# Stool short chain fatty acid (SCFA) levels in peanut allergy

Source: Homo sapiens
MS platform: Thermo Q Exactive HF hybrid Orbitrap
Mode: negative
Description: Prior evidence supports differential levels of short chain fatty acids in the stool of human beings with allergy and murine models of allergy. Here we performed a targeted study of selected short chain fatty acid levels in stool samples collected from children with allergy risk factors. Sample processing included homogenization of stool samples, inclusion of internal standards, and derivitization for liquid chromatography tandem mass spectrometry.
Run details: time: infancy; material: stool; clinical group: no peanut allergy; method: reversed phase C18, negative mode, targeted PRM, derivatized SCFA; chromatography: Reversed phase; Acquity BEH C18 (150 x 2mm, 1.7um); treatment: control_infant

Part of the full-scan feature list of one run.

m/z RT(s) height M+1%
210.9368 409 8.3e3 -
349.9617 409 7.7e3 -
366.0560 409 5.1e3 -
471.1140 409 5.1e3 -
163.8967 409 1.2e4 -
219.9499 409 6.5e3 -
395.0948 409 5.6e3 -
168.9232 409 5.3e3 -
348.9537 410 1.9e4 -
178.0252 410 1.3e4 -
182.9212 410 1.0e4 -
165.0298 410 9.8e3 -
151.0392 410 6.4e3 -
388.0383 410 5.2e3 -
320.0504 410 3.4e4 -
288.0396 410 2.1e4 -
350.9514 410 1.5e4 -
239.1290 410 6.5e3 -
166.0139 410 5.7e3 -
279.1101 410 1.3e4 -
354.8967 410 6.7e3 -
276.9216 410 5.4e3 -
284.9323 411 6.0e3 -
233.0679 411 1.4e4 -
279.0738 411 8.0e3 -
280.0942 411 7.5e3 -
216.9664 411 7.1e3 -
324.9430 411 6.7e3 -
209.9188 411 6.4e3 -
339.9104 411 7.8e3 -
337.1159 411 6.9e3 -
243.1238 411 5.4e3 -
356.9412 412 1.3e4 -
339.9121 412 9.3e3 -
177.9516 412 6.2e3 -
420.9074 412 1.3e4 -
328.1008 413 3.3e4 -
337.9695 413 2.6e4 -
181.9169 413 1.2e4 -
173.9256 413 3.2e4 -
